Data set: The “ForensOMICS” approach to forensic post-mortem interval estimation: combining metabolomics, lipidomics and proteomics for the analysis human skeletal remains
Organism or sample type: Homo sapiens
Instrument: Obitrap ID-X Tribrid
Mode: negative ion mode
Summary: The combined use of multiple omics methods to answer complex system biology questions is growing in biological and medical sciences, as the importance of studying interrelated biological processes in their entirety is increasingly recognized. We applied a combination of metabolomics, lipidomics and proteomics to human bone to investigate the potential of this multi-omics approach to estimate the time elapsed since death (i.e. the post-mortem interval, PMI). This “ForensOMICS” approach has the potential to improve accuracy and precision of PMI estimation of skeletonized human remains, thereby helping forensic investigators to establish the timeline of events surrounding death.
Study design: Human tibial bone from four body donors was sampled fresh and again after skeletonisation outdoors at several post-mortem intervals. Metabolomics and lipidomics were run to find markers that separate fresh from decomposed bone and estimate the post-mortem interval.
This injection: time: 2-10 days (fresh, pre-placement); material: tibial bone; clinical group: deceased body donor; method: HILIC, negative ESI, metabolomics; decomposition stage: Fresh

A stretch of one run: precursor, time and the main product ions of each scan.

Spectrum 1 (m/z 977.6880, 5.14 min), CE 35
253.2153 / 999
432.1315 / 706
260.9652 / 699
613.4592 / 663
333.7857 / 636
225.0176 / 635
201.8292 / 587
144.1533 / 480

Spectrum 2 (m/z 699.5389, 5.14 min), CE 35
653.5007 / 999
125.0974 / 977
103.8996 / 567
110.8793 / 553

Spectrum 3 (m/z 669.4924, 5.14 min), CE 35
302.2410 / 999
187.2140 / 998
152.1725 / 939
403.1179 / 921
128.9355 / 893
403.0692 / 885
174.7978 / 855

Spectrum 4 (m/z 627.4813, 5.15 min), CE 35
444.4375 / 999
514.3871 / 941
86.8913 / 897
164.1110 / 814
166.9917 / 810
211.8860 / 768
177.8040 / 751
215.0003 / 741

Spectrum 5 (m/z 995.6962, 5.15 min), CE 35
255.2318 / 999
253.2165 / 466
295.2274 / 428
458.8395 / 423
767.2141 / 405
451.9457 / 397
214.1355 / 372
204.9429 / 368
215.9348 / 364
244.8899 / 344
136.1657 / 336
132.0353 / 257

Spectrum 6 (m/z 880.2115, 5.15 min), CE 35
223.0271 / 999
165.0398 / 448
239.0586 / 410
91.0214 / 408
225.0237 / 345
224.0285 / 336
149.0089 / 248
241.0544 / 196
412.6653 / 194
326.3162 / 189
499.8754 / 160
335.2699 / 152
241.7554 / 143
145.0735 / 129
127.8386 / 110

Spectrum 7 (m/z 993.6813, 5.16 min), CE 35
253.2171 / 999
158.9750 / 861
761.4526 / 546
592.1843 / 483
100.9331 / 475
260.2557 / 434
150.8594 / 370
104.9527 / 314

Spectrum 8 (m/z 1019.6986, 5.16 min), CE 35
281.2473 / 999
287.1084 / 988
299.1612 / 913
342.7640 / 858
343.1314 / 852
315.9133 / 821
118.8650 / 596
115.8362 / 590

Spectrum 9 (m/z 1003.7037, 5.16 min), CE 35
271.0482 / 999
672.3024 / 832
171.9904 / 822
489.9107 / 779
288.7128 / 752
291.8475 / 721
187.9917 / 680
130.8696 / 661
172.8665 / 591
133.0948 / 582
109.9900 / 479

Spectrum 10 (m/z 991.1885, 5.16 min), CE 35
805.6118 / 999
286.0603 / 786
332.3137 / 740
279.2319 / 677
340.7319 / 627
240.1947 / 610
158.9744 / 599
194.9738 / 585
160.1954 / 576
118.0846 / 567
272.1517 / 567
142.1353 / 516
129.0574 / 483

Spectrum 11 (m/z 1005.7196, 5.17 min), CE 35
281.2473 / 999
295.2258 / 785
630.4792 / 688
299.0477 / 630
270.7476 / 619
183.8942 / 550
181.1158 / 546
121.0100 / 419

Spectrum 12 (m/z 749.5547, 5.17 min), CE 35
749.5529 / 999
435.7708 / 230
113.0238 / 215
384.1129 / 204
550.3790 / 201
255.2313 / 201
367.2547 / 200
616.5267 / 200
380.6928 / 183
640.9796 / 172
207.9753 / 165
625.3970 / 164
672.8064 / 160
237.0877 / 160
144.9168 / 159
246.8482 / 152
151.8210 / 133
116.9709 / 131
118.8901 / 98
103.1143 / 90
88.9274 / 88
90.0471 / 75

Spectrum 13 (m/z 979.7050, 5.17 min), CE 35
255.2321 / 999
405.1888 / 898
244.8493 / 807
247.8346 / 772
251.9656 / 767
373.3358 / 764
777.3574 / 758
450.8037 / 756
197.0832 / 738
181.9243 / 606
122.0929 / 489
114.8394 / 430

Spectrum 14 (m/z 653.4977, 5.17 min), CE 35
125.0966 / 999
653.4894 / 521
404.6683 / 427
117.1194 / 421
648.9366 / 415
436.5276 / 391
569.8496 / 386
243.7803 / 376
105.0805 / 345
169.1205 / 341

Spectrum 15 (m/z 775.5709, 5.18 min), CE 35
775.5703 / 999
253.2160 / 182
539.3559 / 143
281.2462 / 122
167.1068 / 116
629.0715 / 87
494.7736 / 86
329.2315 / 85
334.2758 / 84
185.1174 / 79
225.1850 / 77
225.9555 / 74
331.3666 / 72
144.8107 / 64
231.1073 / 60
135.0198 / 59
139.0477 / 53
112.0041 / 48
123.8619 / 48
103.0851 / 39
85.9805 / 31

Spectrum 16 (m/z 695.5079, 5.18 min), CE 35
512.2452 / 999
472.2930 / 919
86.1078 / 858
83.0773 / 793

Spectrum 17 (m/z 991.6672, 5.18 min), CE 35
100.9331 / 999
158.9746 / 969
720.4259 / 682
309.8120 / 659
197.1901 / 627
185.0483 / 532
129.9810 / 471
136.0158 / 467

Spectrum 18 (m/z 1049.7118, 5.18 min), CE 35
915.6598 / 999
959.6836 / 953
495.2411 / 542
1033.1914 / 520
158.9740 / 497
547.7875 / 495
732.3305 / 476
309.7898 / 470
313.2422 / 464
315.1878 / 433
136.0425 / 419
162.0271 / 385
104.8498 / 286

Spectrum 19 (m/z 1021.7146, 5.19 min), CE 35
281.2475 / 999
295.2268 / 707
293.2109 / 700
947.5789 / 699
279.2304 / 609
935.1164 / 589
357.0356 / 573
429.2451 / 563
293.9842 / 550
212.1641 / 482
165.1344 / 445

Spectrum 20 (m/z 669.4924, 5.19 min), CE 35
392.0689 / 999
219.2182 / 939
154.0810 / 930
181.0112 / 928
166.9521 / 899
95.9105 / 811

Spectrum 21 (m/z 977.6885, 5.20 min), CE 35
258.7990 / 999
864.5745 / 973
154.9639 / 852
251.0893 / 795
152.1823 / 713
111.1405 / 634
98.0882 / 495

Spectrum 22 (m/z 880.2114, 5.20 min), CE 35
223.0271 / 999
165.0399 / 464
224.0273 / 390
225.0239 / 319
91.0214 / 292
239.0589 / 233
240.0586 / 231
149.0086 / 161
563.1831 / 157
398.6517 / 137
616.7767 / 125
121.9912 / 92
111.1170 / 76
106.9426 / 71

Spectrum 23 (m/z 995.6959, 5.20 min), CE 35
255.2318 / 999
648.0338 / 646
299.3322 / 576
431.2337 / 549
531.9304 / 549
629.6830 / 546
567.9038 / 510
363.7302 / 501
142.0253 / 385

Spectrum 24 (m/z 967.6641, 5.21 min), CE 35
551.1410 / 999
253.8628 / 959
812.0079 / 941
497.4490 / 871
480.9024 / 861
183.0599 / 752
146.1515 / 695
134.8359 / 679
147.9950 / 632
108.0575 / 565
121.9170 / 535
96.9696 / 456

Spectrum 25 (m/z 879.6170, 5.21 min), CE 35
223.0271 / 999
165.0399 / 426
239.0583 / 368
91.0214 / 269
225.0241 / 212
224.0276 / 191
149.0088 / 179
166.0394 / 101
297.0449 / 96
313.0763 / 74
833.5835 / 62
519.4099 / 59
241.0557 / 57
817.7804 / 52
93.0006 / 50
167.0364 / 50
565.1586 / 49
425.3473 / 48
451.2056 / 47
148.0782 / 45
500.3085 / 43
334.2410 / 42
304.3304 / 41
107.9198 / 31
129.9386 / 29
110.9897 / 28
108.9262 / 28
118.9444 / 27

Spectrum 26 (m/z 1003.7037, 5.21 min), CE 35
281.2471 / 999
293.2102 / 598
223.9029 / 579
255.2330 / 550
271.0488 / 533
294.1329 / 529
164.1692 / 517
242.7578 / 502
242.9328 / 486
141.0487 / 426
126.8544 / 374

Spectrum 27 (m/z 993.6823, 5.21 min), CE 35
158.9745 / 999
883.8615 / 779
281.2481 / 693
574.0751 / 692
232.0133 / 597
460.7809 / 587
387.2248 / 575
295.7184 / 563
327.7490 / 560
294.1844 / 553
188.0527 / 532
266.1496 / 516
212.7700 / 502
100.9329 / 455
118.8950 / 446
147.9960 / 433
117.0878 / 362

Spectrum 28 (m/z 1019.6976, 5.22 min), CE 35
281.2466 / 999
1007.5232 / 572
546.2094 / 532
262.1102 / 514
375.9777 / 507
453.6736 / 501
914.5302 / 501
877.3246 / 491
527.8372 / 489
411.0957 / 486
625.8575 / 471
179.9759 / 466
253.0620 / 461
362.2855 / 451
240.9223 / 440
143.0245 / 394
111.9514 / 333
109.8588 / 304
104.0549 / 263

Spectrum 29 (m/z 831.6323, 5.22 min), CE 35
831.6283 / 999
151.1120 / 228
281.2467 / 186
551.3931 / 166
499.2678 / 138
187.0959 / 136
629.8115 / 133
354.6745 / 128
416.1884 / 123
567.3887 / 121
279.2324 / 116
125.0965 / 115
486.7362 / 114
216.0090 / 101
165.1223 / 93
175.9595 / 91
128.0514 / 86
100.0738 / 86
115.1266 / 75
93.1200 / 75
118.0442 / 72
124.8463 / 70
90.0723 / 57

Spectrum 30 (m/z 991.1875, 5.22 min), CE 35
805.6157 / 999
595.2198 / 848
574.7348 / 815
849.6107 / 793
493.0042 / 704
936.0711 / 700
344.9760 / 665
182.0564 / 523
100.9331 / 407

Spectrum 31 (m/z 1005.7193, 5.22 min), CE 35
281.2464 / 999
295.2256 / 867
618.0161 / 805
279.2316 / 767
366.3083 / 752
741.6570 / 685
459.9102 / 672
226.7380 / 626
389.0512 / 620
146.9556 / 495
106.1356 / 351

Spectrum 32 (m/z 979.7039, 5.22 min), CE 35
173.4022 / 999
173.4118 / 524
268.6725 / 145
281.6602 / 132
168.7022 / 119
173.3093 / 112
108.5373 / 96
137.4289 / 96
130.8531 / 96
135.2943 / 90
106.5203 / 85
110.5501 / 85
118.5201 / 83

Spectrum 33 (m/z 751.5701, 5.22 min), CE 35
751.5686 / 999
255.2307 / 220
513.3420 / 183
499.3615 / 171
269.2115 / 170
169.1228 / 167
535.9536 / 137
337.8270 / 133
125.0963 / 126
572.6132 / 123
112.9850 / 112
196.8597 / 107
167.8513 / 98
93.9651 / 63

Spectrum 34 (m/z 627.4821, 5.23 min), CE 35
173.4069 / 999
147.3095 / 456
147.3189 / 256
147.3005 / 193
147.3297 / 191
294.4104 / 150
147.3382 / 146
244.4306 / 138
147.3644 / 137
110.3609 / 130
159.1105 / 122
140.5312 / 120
85.1934 / 120
214.6135 / 118
147.7971 / 116
147.2912 / 113
157.8164 / 113
158.6997 / 111

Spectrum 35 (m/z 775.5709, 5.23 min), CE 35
775.5699 / 999
281.2462 / 167
225.1831 / 144
253.2157 / 136
167.1065 / 133
526.3586 / 129
772.1629 / 119
773.3073 / 113
227.2009 / 90
170.8803 / 82
89.1136 / 46
95.0206 / 46

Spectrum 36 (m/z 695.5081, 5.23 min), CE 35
173.4106 / 999
147.3125 / 921
173.4014 / 708
147.3213 / 443
147.3021 / 413
147.3306 / 379
147.2935 / 355
330.8261 / 255
693.4916 / 254
158.5542 / 251
109.5620 / 251
392.5944 / 250
130.0734 / 250
147.2828 / 247
144.7483 / 244
135.2705 / 240
349.5898 / 240
192.6129 / 234
130.4475 / 233

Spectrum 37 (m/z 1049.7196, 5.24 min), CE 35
959.6840 / 999
915.6658 / 757
1003.7040 / 619
495.2442 / 573
987.8663 / 424
157.9906 / 389
238.7719 / 388
460.7978 / 382
358.3752 / 366
174.1111 / 339
139.0432 / 299
112.9850 / 297
148.0598 / 291
115.1338 / 270
113.0310 / 267

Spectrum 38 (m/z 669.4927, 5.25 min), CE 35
293.2112 / 999
634.2057 / 949
434.2053 / 939
515.1601 / 858
322.3885 / 839
126.0534 / 837
271.1637 / 822
83.0205 / 812
109.8633 / 778
107.9316 / 723
104.0077 / 708

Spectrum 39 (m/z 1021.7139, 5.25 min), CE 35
279.2305 / 999
540.9391 / 719
281.2478 / 716
470.8210 / 693
609.7012 / 679
237.1595 / 646
478.8417 / 632
225.9703 / 611
399.9453 / 608
288.3137 / 594
246.1958 / 539
177.7818 / 490
181.8440 / 480
110.9739 / 369

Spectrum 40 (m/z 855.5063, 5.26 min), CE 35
112.9850 / 999
659.5117 / 850
355.3581 / 826
703.4351 / 742
659.6441 / 737
510.1913 / 667
177.8915 / 642
486.1129 / 624
257.2060 / 613
261.7119 / 604
606.1192 / 603
367.8624 / 550
126.0161 / 520
115.0406 / 417

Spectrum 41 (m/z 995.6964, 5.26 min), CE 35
255.2319 / 999
253.2160 / 706
680.7444 / 600
475.7466 / 576
417.6876 / 537
972.1828 / 509
169.2151 / 490
436.0315 / 468
245.0921 / 440
142.8981 / 439
249.0274 / 430
127.1395 / 384
116.1523 / 292
107.8975 / 280

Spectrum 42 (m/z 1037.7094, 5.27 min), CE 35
915.6682 / 999
281.2477 / 894
813.8567 / 783
419.4874 / 777
481.9794 / 660
227.0757 / 650
585.8754 / 646
330.1874 / 630
206.8443 / 625
192.8552 / 613
281.9881 / 608
138.9401 / 530
105.0947 / 497

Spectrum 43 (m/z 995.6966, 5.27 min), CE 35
255.2311 / 999
643.2800 / 556
964.7283 / 547
711.4553 / 539
293.2115 / 498
430.2050 / 494
441.4047 / 476
246.3035 / 458
166.0443 / 383
141.0104 / 355
100.9911 / 253

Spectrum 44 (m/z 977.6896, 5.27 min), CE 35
493.0407 / 999
203.8325 / 977
419.2560 / 952
485.0797 / 951
170.9115 / 758
104.0696 / 612
97.9772 / 523

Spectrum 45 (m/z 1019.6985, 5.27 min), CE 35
281.2462 / 999
504.5631 / 492
696.8295 / 488
986.8967 / 480
287.8331 / 474
278.1902 / 462
948.5079 / 454
826.1718 / 450
261.2693 / 438
239.8500 / 420
360.2510 / 410
155.9127 / 402
235.0449 / 393
160.0060 / 385
182.0707 / 369
121.8841 / 274

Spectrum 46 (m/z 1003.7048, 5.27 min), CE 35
757.8688 / 999
281.2473 / 898
359.4319 / 732
942.2794 / 732
177.9937 / 653
250.0353 / 559
153.1610 / 509

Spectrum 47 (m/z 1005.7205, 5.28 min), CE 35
295.2267 / 999
293.2111 / 898
548.1195 / 776
447.9087 / 756
279.2322 / 691
365.6540 / 682
532.2070 / 621
358.1993 / 599
289.9382 / 579
344.1956 / 574
172.0798 / 552
103.9304 / 376
125.0188 / 363
100.0141 / 330

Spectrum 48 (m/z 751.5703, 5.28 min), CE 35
751.5693 / 999
125.0964 / 133
255.2312 / 123
169.1221 / 108
693.9208 / 101
271.0003 / 87
382.4021 / 85
565.4335 / 83
224.9425 / 82
178.9536 / 81
179.7814 / 78
205.7798 / 69
129.1673 / 60
110.0608 / 57

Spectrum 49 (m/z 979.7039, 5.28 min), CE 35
255.2316 / 999
743.7113 / 492
325.2645 / 462
699.8295 / 387
282.3190 / 380
282.2932 / 367
386.2562 / 357
121.1425 / 354
142.0859 / 344
116.8503 / 274
114.0839 / 230

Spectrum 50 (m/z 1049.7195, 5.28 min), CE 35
959.6883 / 999
915.6549 / 779
968.9214 / 442
846.8779 / 406
908.8483 / 389
475.8561 / 364
1022.3867 / 354
1026.6512 / 339
284.8226 / 328
453.6698 / 324
380.0429 / 322
876.6876 / 316
209.1164 / 261
122.0776 / 244
139.1744 / 238

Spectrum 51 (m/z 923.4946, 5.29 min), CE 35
112.9850 / 999
478.7140 / 654
482.3026 / 583
174.1394 / 578
227.9626 / 539
286.6884 / 534
304.9013 / 524
210.9892 / 513
129.0590 / 442
176.1780 / 442
121.8372 / 345
114.0905 / 340
114.0617 / 320
